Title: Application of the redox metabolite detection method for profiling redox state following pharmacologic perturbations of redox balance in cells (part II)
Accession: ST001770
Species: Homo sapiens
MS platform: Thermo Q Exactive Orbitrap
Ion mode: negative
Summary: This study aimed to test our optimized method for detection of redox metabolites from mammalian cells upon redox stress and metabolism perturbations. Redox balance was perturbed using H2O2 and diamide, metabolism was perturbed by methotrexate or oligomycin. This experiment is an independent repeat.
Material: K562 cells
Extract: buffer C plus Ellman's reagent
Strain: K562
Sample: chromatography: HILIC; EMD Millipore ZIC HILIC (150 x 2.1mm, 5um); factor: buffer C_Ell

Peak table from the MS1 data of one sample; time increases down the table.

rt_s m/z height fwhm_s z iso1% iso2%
702 168.982 4.5e5 11 - - -
702 197.977 1.6e5 24 - - -
702 201.965 8.5e4 11 - - -
702 187.025 7.8e4 13 - - -
702 197.999 7.3e4 22 - - -
702 260.893 6.8e4 12 - - -
702 224.916 6.7e4 16 - - -
702 192.920 6.1e4 22 - - -
702 219.969 6.0e4 28 - - -
704 199.970 7.7e5 13 - - -
704 374.998 6.6e5 11 1 10 -
705 236.024 1.8e5 10 - - -
706 359.003 3.8e5 12 1 11 -
706 343.008 3.0e5 10 1 11 -
706 205.036 2.4e5 15 - - -
706 562.949 1.7e5 14 1 28 13
706 244.953 1.6e5 9 - - -
706 112.988 1.1e5 9 - - -
706 286.934 9.4e4 11 - - -
706 264.952 9.3e4 12 - - -
706 226.942 7.3e4 8 - - -
708 731.108 1.4e5 13 1 39 -
708 189.041 1.2e5 13 - - -
708 709.126 1.2e5 13 1 33 -
708 148.965 1.1e5 13 - - -
708 617.155 8.8e4 13 1 23 -
708 829.084 7.3e4 11 - - -
708 279.036 6.7e4 12 - - -
708 753.091 6.6e4 11 - - -
709 334.958 8.7e5 11 1 9 -
709 225.538 8.3e4 12 - - -
709 655.112 6.7e4 11 1 30 -
709 380.544 6.1e4 14 - - -
710 377.014 5.8e5 13 1 12 -
710 633.130 3.8e5 12 1 30 11
710 452.083 3.2e5 11 1 16 5
710 179.020 2.3e5 20 - - -
710 275.089 1.9e5 10 1 11 -
710 232.046 1.3e5 11 - - -
710 306.067 9.3e4 11 - - -
710 293.534 8.9e4 13 - - -
710 313.004 8.8e4 14 - - -
710 100.988 8.1e4 22 - - -
710 667.067 6.7e4 12 1 26 64
712 352.969 2.5e5 14 - - -
713 588.077 5.0e5 12 1 22 5
715 395.024 1.2e5 10 - - -
715 700.889 1.2e5 9 - - -
715 265.020 1.2e5 13 - - -
715 561.914 9.1e4 9 - - -
715 273.002 8.8e4 9 - - -
715 186.965 8.7e4 11 - - -
715 338.005 6.8e4 18 - - -
715 443.001 6.3e4 6 - - -
715 208.947 6.2e4 11 - - -
716 602.921 3.4e5 9 - - -
717 261.073 6.6e5 12 1 9 -
717 111.020 1.6e5 22 - - -
717 512.923 8.2e4 8 - - -
717 594.927 8.2e4 9 - - -
717 542.929 6.6e4 9 - - -
718 520.908 3.7e5 14 - - -
718 323.029 3.5e5 16 - - -
718 493.947 3.3e5 10 2 40 -
718 501.935 1.6e5 10 2 33 -
718 229.047 1.5e5 11 1 4 -
718 553.925 9.3e4 10 2 48 -
718 542.890 8.7e4 9 - - -
718 359.990 8.1e4 17 - - -
719 282.953 6.9e5 8 - - -
719 264.943 6.1e5 10 - - -
719 372.986 6.1e5 13 1 7 -
719 247.057 3.9e5 11 1 11 -
719 392.904 1.5e5 17 1 16 -
719 252.960 1.4e5 17 2 23 -
719 526.910 1.3e5 13 - - -
719 176.927 1.2e5 11 - - -
719 112.988 1.2e5 9 - - -
719 158.925 1.1e5 15 - - -
719 496.989 1.0e5 14 - - -
719 472.978 8.4e4 15 - - -
719 370.970 7.9e4 8 - - -
719 535.884 7.2e4 13 1 28 -
719 550.923 7.0e4 9 - - -
719 200.994 6.7e4 13 - - -
719 98.025 6.7e4 98 - - -
719 735.934 6.6e4 9 - - -
720 304.982 2.5e5 8 1 12 -
721 272.992 5.1e5 8 - - -
721 306.998 3.1e5 7 - - -
721 194.937 2.7e5 28 - - -
721 268.997 2.5e5 11 1 3 -
721 492.933 2.3e5 16 - - -
721 204.999 1.5e5 13 - - -
721 624.894 1.0e5 13 - - -
721 988.914 9.7e4 15 1 32 -
721 522.941 8.5e4 16 1 22 -
721 345.025 5.9e4 7 - - -
724 138.971 7.3e5 17 - - -
724 602.912 6.0e5 12 1 11 -
724 442.018 3.3e5 16 - - -
724 966.937 1.7e5 15 - - -
724 618.883 1.5e5 20 - - -
724 415.956 1.1e5 17 - - -
724 603.900 8.4e4 8 - - -
724 604.896 8.1e4 8 - - -
724 709.116 7.0e4 11 - - -
726 128.035 8.8e5 142 - - -
726 118.942 5.8e5 17 - - -
726 388.936 1.9e5 9 - - -
726 700.880 1.7e5 11 - - -
726 722.864 1.5e5 11 - - -
726 152.918 1.5e5 13 - - -
726 580.930 1.0e5 11 - - -
726 820.827 5.9e4 9 - - -
728 336.859 5.2e5 10 - - -
728 290.968 4.0e5 13 - - -
728 176.917 3.8e5 13 - - -
728 195.927 3.8e5 15 - - -
728 97.959 2.5e5 13 - - -
728 330.842 2.3e5 10 - - -
728 218.905 2.2e5 13 - - -
728 174.938 1.8e5 15 - - -
728 456.809 1.4e5 9 - - -
728 314.877 1.3e5 11 - - -
728 676.860 1.0e5 8 - - -
728 177.092 9.6e4 102 - - -
728 539.985 8.7e4 8 - - -
728 450.791 7.2e4 8 - - -
728 338.855 7.2e4 10 - - -
728 79.957 6.3e4 11 - - -
728 232.884 6.2e4 13 - - -
728 942.909 5.9e4 9 - - -
730 85.029 4.3e5 17 - - -
730 96.964 1.6e5 9 - - -
730 112.988 1.4e5 9 - - -
730 314.865 8.6e4 9 - - -
730 169.098 7.9e4 94 - - -
730 96.956 7.3e4 13 - - -
730 308.048 6.0e4 14 - - -
732 143.108 5.9e5 13 - - -
732 436.957 5.2e5 14 1 9 4
732 556.908 2.1e5 10 - - -
732 340.994 1.8e5 25 - - -
732 579.946 1.5e5 11 1 24 -
732 130.023 1.2e5 20 - - -
732 212.003 6.9e4 33 - - -
732 391.033 6.7e4 9 - - -
734 288.987 8.0e5 10 1 6 4
734 191.011 2.3e5 22 - - -
734 191.028 2.2e5 11 - - -
734 186.005 1.0e5 17 - - -
734 197.973 7.4e4 13 - - -
736 601.929 8.6e4 14 - - -
737 168.991 3.4e5 17 - - -
737 458.938 3.0e5 12 - - -
737 212.989 2.7e5 17 - - -
737 310.969 2.2e5 9 - - -
737 216.919 1.3e5 26 - - -
737 231.000 1.1e5 15 - - -
737 151.040 8.8e4 76 - - -
737 205.035 8.6e4 13 - - -
737 463.004 7.9e4 9 - - -
737 365.037 6.0e4 10 - - -
738 678.989 7.3e4 15 1 14 -
739 216.981 8.7e5 15 1 7 5
739 251.470 6.2e5 16 - - -
739 503.945 3.2e5 20 1 39 -
739 402.012 3.0e5 19 1 8 -
739 259.023 1.7e5 25 - - -
739 406.993 1.5e5 10 1 15 -
739 462.067 1.2e5 11 - - -
739 294.994 1.2e5 23 - - -
739 821.978 9.7e4 11 - - -
739 552.999 8.3e4 12 - - -
739 170.997 7.7e4 13 - - -
739 700.971 6.5e4 17 - - -
739 252.469 6.4e4 14 2 53 -
741 360.971 4.2e5 41 1 5 1
741 207.015 1.2e5 15 - - -
741 216.015 1.0e5 22 - - -
741 163.025 9.3e4 15 - - -
741 537.935 7.3e4 21 - - -
741 234.984 6.9e4 9 - - -
741 171.066 6.7e4 96 - - -
741 137.025 6.6e4 24 - - -
741 425.004 6.3e4 9 - - -
741 275.024 6.0e4 7 - - -
743 604.071 4.0e5 13 1 21 8
743 115.076 3.9e5 210 - - -
743 503.961 1.8e5 12 - - -
743 251.971 1.2e5 16 - - -
743 230.530 9.8e4 10 - - -
743 131.035 7.9e4 65 - - -
743 301.532 6.4e4 10 - - -
743 118.041 6.3e4 33 - - -
743 185.155 6.1e4 11 - - -
745 88.988 9.1e4 17 - - -
745 168.013 6.1e4 17 - - -
748 94.981 9.8e5 52 - - -
